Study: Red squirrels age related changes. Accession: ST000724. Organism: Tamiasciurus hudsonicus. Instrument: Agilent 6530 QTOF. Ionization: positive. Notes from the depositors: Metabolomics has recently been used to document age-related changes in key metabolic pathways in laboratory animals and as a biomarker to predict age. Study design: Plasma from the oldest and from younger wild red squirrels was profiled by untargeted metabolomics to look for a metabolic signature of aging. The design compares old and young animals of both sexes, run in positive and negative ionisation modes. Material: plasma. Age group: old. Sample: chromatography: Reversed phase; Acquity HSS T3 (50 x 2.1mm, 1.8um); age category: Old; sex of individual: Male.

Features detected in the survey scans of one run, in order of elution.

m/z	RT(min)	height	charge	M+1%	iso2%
357.299	22.75	8.6e3	-	-	-
784.475	22.75	8.4e3	1	48	-
794.469	22.75	8.0e3	1	56	-
776.477	22.75	7.8e3	1	44	78
634.415	22.75	7.8e3	1	42	-
339.286	22.75	6.2e3	-	-	-
695.441	22.75	6.1e3	-	-	-
385.275	22.75	5.2e3	-	-	-
798.490	22.75	5.1e3	-	-	-
313.274	22.75	4.5e3	-	-	-
545.392	22.75	4.0e3	-	-	-
765.494	22.75	3.4e3	-	-	-
950.560	22.75	2.9e3	1	73	-
836.566	22.76	1.9e4	-	-	-
866.526	22.76	1.8e4	1	53	-
740.448	22.76	1.8e4	1	55	61
664.433	22.76	1.7e4	1	38	-
842.523	22.76	1.6e4	1	57	-
658.410	22.76	1.6e4	1	39	-
714.435	22.76	1.2e4	1	42	-
682.423	22.76	1.2e4	1	52	42
738.441	22.76	1.2e4	1	45	-
636.421	22.76	1.2e4	-	-	-
744.461	22.76	1.1e4	1	44	-
560.369	22.76	9.9e3	1	38	-
802.491	22.76	9.2e3	1	48	-
774.488	22.76	9.0e3	-	-	-
263.237	22.76	8.8e3	-	-	-
944.553	22.76	8.7e3	-	-	-
899.545	22.76	8.6e3	-	-	-
788.498	22.76	8.3e3	1	54	-
881.550	22.76	7.7e3	-	-	-
369.348	22.76	7.2e3	-	-	-
840.534	22.76	7.0e3	1	52	-
936.556	22.76	6.2e3	1	56	-
818.526	22.76	5.9e3	-	-	-
796.481	22.76	5.7e3	1	60	-
769.467	22.76	5.0e3	-	-	-
752.457	22.76	4.8e3	1	55	-
792.504	22.76	4.8e3	1	53	-
780.475	22.76	4.7e3	1	60	-
952.555	22.76	4.6e3	1	64	-
801.487	22.76	4.4e3	-	-	-
767.474	22.76	4.3e3	-	-	-
943.553	22.76	3.8e3	-	-	-
775.481	22.76	3.7e3	-	-	-
755.462	22.76	3.3e3	-	-	-
958.560	22.76	3.3e3	1	71	-
309.241	22.76	3.2e3	-	-	-
819.516	22.76	3.2e3	-	-	-
551.623	22.76	3.2e3	-	-	-
962.565	22.76	3.2e3	1	68	-
542.323	22.76	2.9e3	-	-	-
104.107	22.76	2.9e3	-	-	-
799.482	22.76	2.8e3	-	-	-
660.418	22.77	1.7e4	1	40	-
770.462	22.77	1.4e4	1	47	-
762.483	22.77	1.2e4	1	45	50
724.449	22.77	1.2e4	1	44	-
924.557	22.77	1.1e4	1	54	-
804.519	22.77	1.1e4	-	-	-
335.167	22.77	9.3e3	1	25	-
916.556	22.77	8.4e3	1	50	-
923.564	22.77	6.8e3	-	-	-
496.342	22.77	6.6e3	-	-	-
865.545	22.77	6.6e3	-	-	-
362.191	22.77	6.3e3	-	-	-
940.560	22.77	6.0e3	1	54	-
954.560	22.77	5.8e3	1	62	59
376.171	22.77	5.4e3	-	-	-
934.559	22.77	4.7e3	1	68	-
330.166	22.77	3.5e3	-	-	-
360.218	22.77	3.3e3	-	-	-
961.562	22.77	2.8e3	-	-	-
756.464	22.78	1.3e4	1	50	-
820.531	22.78	7.8e3	1	62	-
750.477	22.78	7.0e3	-	-	-
436.770	22.78	6.6e3	2	65	-
932.570	22.78	6.2e3	-	-	-
325.213	22.78	5.2e3	-	-	-
341.164	22.78	4.3e3	-	-	-
939.561	22.78	4.2e3	-	-	-
365.198	22.78	3.6e3	-	-	-
435.281	22.78	2.9e3	-	-	-
758.460	22.78	1.5e4	1	45	-
736.468	22.78	1.1e4	1	46	-
875.689	22.78	7.3e3	-	-	-
816.528	22.78	5.9e3	1	58	-
389.267	22.78	5.9e3	-	-	-
160.101	22.78	4.5e3	-	-	-
879.723	22.78	4.4e3	-	-	-
366.192	22.78	3.9e3	-	-	-
639.405	22.78	3.4e3	-	-	-
180.615	22.78	3.3e3	-	-	-
926.544	22.79	1.9e4	1	56	-
790.542	22.79	8.0e3	-	-	-
946.563	22.79	7.0e3	1	58	48
938.562	22.80	7.0e3	-	-	-
464.762	22.80	5.6e3	-	-	-
960.561	22.80	4.5e3	-	-	-
450.753	22.80	3.2e3	-	-	-
545.401	22.81	8.7e3	-	-	-
501.374	22.81	8.5e3	-	-	-
457.343	22.81	8.5e3	-	-	-
589.426	22.81	6.7e3	1	39	-
633.449	22.81	5.9e3	-	-	-
677.461	22.81	5.8e3	-	-	-
798.484	22.81	4.6e3	-	-	-
721.490	22.81	4.3e3	-	-	-
922.564	22.82	1.2e4	-	-	-
683.461	22.82	5.8e3	-	-	-
945.556	22.82	4.6e3	-	-	-
163.149	22.82	3.7e3	-	-	-
446.755	22.82	3.7e3	-	-	-
624.417	22.82	3.3e3	-	-	-
451.752	22.82	3.2e3	-	-	-
149.133	22.82	3.0e3	-	-	-
713.435	22.83	1.7e4	-	-	-
930.562	22.83	1.4e4	1	47	-
508.376	22.83	1.2e4	1	34	-
145.955	22.83	1.2e4	-	-	-
463.757	22.83	4.6e3	2	55	-
787.492	22.83	4.2e3	-	-	-
762.491	22.83	4.1e3	-	-	-
530.358	22.83	3.5e3	-	-	-
761.487	22.83	3.3e3	-	-	-
367.715	22.83	3.2e3	-	-	-
481.757	22.83	2.8e3	-	-	-
182.969	22.83	2.8e3	-	-	-
908.565	22.83	1.9e4	1	46	-
804.535	22.83	1.8e4	1	52	-
466.328	22.83	1.3e4	-	-	-
186.981	22.83	1.1e4	-	-	-
750.487	22.83	1.1e4	1	46	-
772.483	22.83	9.9e3	-	-	-
720.475	22.83	6.3e3	-	-	-
472.760	22.83	5.9e3	2	68	-
473.758	22.83	4.1e3	2	57	-
636.422	22.83	3.9e3	-	-	-
488.313	22.83	3.8e3	-	-	-
933.569	22.83	3.4e3	-	-	-
451.748	22.83	3.1e3	-	-	-
560.370	22.84	1.8e4	1	36	-
84.960	22.84	1.4e4	-	-	-
99.970	22.84	1.0e4	-	-	-
802.519	22.84	9.5e3	1	52	-
140.995	22.84	9.3e3	-	-	-
288.671	22.84	4.4e3	-	-	-
825.529	22.84	4.0e3	-	-	-
142.991	22.84	3.7e3	-	-	-
116.987	22.84	3.1e3	-	-	-
101.965	22.85	3.8e3	-	-	-
439.760	22.85	3.8e3	2	60	-
471.758	22.85	3.3e3	-	-	-
356.696	22.85	3.0e3	-	-	-
755.451	22.86	6.3e3	-	-	-
363.254	22.86	3.5e3	-	-	-
465.268	22.86	3.1e3	-	-	-
442.750	22.87	8.6e3	2	52	-
608.427	22.87	7.4e3	1	42	-
430.768	22.87	7.3e3	-	-	-
817.564	22.87	4.3e3	-	-	-
374.726	22.87	4.0e3	2	63	-
699.440	22.87	3.2e3	-	-	-
775.495	22.87	3.2e3	-	-	-
826.519	22.88	1.8e4	1	50	-
861.568	22.88	1.6e4	-	-	-
839.577	22.88	1.3e4	-	-	-
866.543	22.88	1.1e4	1	56	-
676.446	22.88	1.1e4	1	41	-
920.558	22.88	9.2e3	1	56	-
776.517	22.88	8.7e3	1	49	-
379.222	22.88	7.8e3	-	-	-
662.442	22.88	7.8e3	-	-	-
877.709	22.88	7.7e3	-	-	-
724.459	22.88	7.1e3	1	45	-
749.462	22.88	6.8e3	-	-	-
754.462	22.88	6.5e3	-	-	-
727.471	22.88	6.1e3	-	-	-
758.489	22.88	5.9e3	1	60	-
393.220	22.88	5.8e3	-	-	-
168.614	22.88	4.6e3	-	-	-
752.467	22.88	4.2e3	1	49	-
490.328	22.88	4.0e3	-	-	-
784.492	22.88	3.4e3	-	-	-
764.499	22.88	3.3e3	1	60	-
383.214	22.88	3.0e3	-	-	-
681.464	22.88	2.8e3	-	-	-
336.221	22.88	1.7e4	-	-	-
660.424	22.88	1.7e4	1	39	-
354.195	22.88	1.7e4	1	23	40
463.378	22.88	1.7e4	1	32	-
468.345	22.88	1.6e4	-	-	-
433.748	22.88	8.8e3	-	-	-
730.466	22.88	8.8e3	1	47	-
551.434	22.88	8.1e3	-	-	-
434.753	22.88	7.5e3	2	49	-
865.556	22.88	7.2e3	-	-	-
918.559	22.88	7.0e3	1	61	-
744.476	22.88	5.4e3	1	45	-
